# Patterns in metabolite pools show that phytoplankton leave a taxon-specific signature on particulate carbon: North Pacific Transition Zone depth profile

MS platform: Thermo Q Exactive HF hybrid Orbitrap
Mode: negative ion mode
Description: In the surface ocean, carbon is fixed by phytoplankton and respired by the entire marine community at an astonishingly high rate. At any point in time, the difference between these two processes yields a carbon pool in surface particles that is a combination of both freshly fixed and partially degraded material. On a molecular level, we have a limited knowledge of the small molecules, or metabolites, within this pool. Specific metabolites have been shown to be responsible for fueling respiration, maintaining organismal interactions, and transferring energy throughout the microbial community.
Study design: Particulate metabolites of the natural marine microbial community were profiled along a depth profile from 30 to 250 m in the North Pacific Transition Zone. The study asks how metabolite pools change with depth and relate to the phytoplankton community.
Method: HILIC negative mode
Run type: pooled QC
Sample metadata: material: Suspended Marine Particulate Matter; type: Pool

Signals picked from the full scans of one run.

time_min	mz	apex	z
12.51	100.985	2.6e5	-
12.51	237.125	1.4e5	-
12.51	108.937	9.4e4	-
12.52	388.124	1.7e5	-
12.54	433.076	1.3e5	-
12.55	180.813	9.4e4	-
12.57	88.039	1.7e5	-
12.58	91.039	9.5e4	-
12.60	350.868	1.6e5	-
12.60	168.050	1.2e5	-
12.60	117.018	1.2e5	-
12.61	74.961	1.4e5	-
12.63	163.062	1.6e5	-
12.64	145.051	2.8e5	-
12.64	92.024	1.9e5	-
12.64	81.045	1.6e5	-
12.64	94.924	1.3e5	-
12.64	105.045	1.1e5	-
12.66	61.998	1.7e5	-
12.66	157.015	1.2e5	-
12.66	110.035	9.6e4	-
12.67	60.974	2.1e5	-
12.67	82.029	1.7e5	-
12.67	224.013	1.5e5	-
12.67	138.019	1.3e5	-
12.67	85.028	1.3e5	-
12.69	143.071	8.1e4	-
12.71	250.037	1.1e5	-
12.72	180.926	1.0e5	-
12.74	188.939	1.3e5	-
12.75	87.044	3.1e5	-
12.75	248.055	1.0e5	-
12.78	145.051	3.9e5	-
12.78	61.027	3.5e5	-
12.78	171.831	2.8e5	-
12.78	157.051	1.7e5	-
12.78	120.056	1.6e5	-
12.78	124.051	1.2e5	-
12.78	272.019	9.2e4	-
12.80	148.051	2.6e5	-
12.80	88.003	1.2e5	-
12.83	60.957	3.3e5	-
12.83	136.051	1.9e5	-
12.83	99.969	1.3e5	-
12.83	213.784	1.3e5	-
12.83	80.011	1.1e5	-
12.83	157.086	9.1e4	-
12.86	144.975	1.4e5	-
12.88	61.009	1.7e5	-
12.89	171.006	1.2e5	-
12.94	122.967	9.1e4	-
12.95	167.836	4.2e5	-
12.95	221.801	2.6e5	-
12.95	166.957	1.3e5	-
12.98	312.012	1.1e5	-
13.01	94.924	1.0e5	-
13.03	206.047	2.0e5	-
13.03	60.974	1.8e5	-
13.04	98.024	1.3e5	-
13.06	227.556	2.2e5	-
13.06	74.961	1.7e5	-
13.06	213.784	1.6e5	-
13.06	237.125	1.0e5	-
13.08	323.029	1.4e5	-
13.09	223.798	3.4e5	-
13.11	60.975	1.7e5	-
13.11	157.015	1.3e5	-
13.11	143.071	8.8e4	-
13.12	68.013	3.4e5	-
13.12	92.024	2.6e5	-
13.12	82.029	2.4e5	-
13.12	95.024	1.9e5	-
13.12	163.062	1.8e5	-
13.12	124.051	1.7e5	-
13.12	107.024	1.5e5	-
13.12	105.045	1.4e5	-
13.12	107.043	1.2e5	-
13.14	77.054	2.0e5	-
13.14	171.139	1.8e5	-
13.14	157.051	1.3e5	-
13.14	180.813	1.2e5	-
13.14	171.067	1.0e5	-
13.15	144.975	1.1e5	-
13.17	85.028	1.1e5	-
13.18	131.036	1.9e5	-
13.18	110.035	1.8e5	-
13.18	121.051	1.8e5	-
13.18	101.035	1.2e5	-
13.18	133.051	1.1e5	-
13.20	61.009	2.4e5	-
13.20	61.998	1.9e5	-
13.20	88.003	9.4e4	-
13.21	227.553	1.8e5	-
13.21	123.055	1.5e5	-
13.21	122.035	1.5e5	-
13.21	250.037	1.1e5	-
13.23	180.926	1.4e5	-
13.23	192.998	1.1e5	-
13.23	118.903	1.1e5	-
13.26	256.237	7.8e4	-
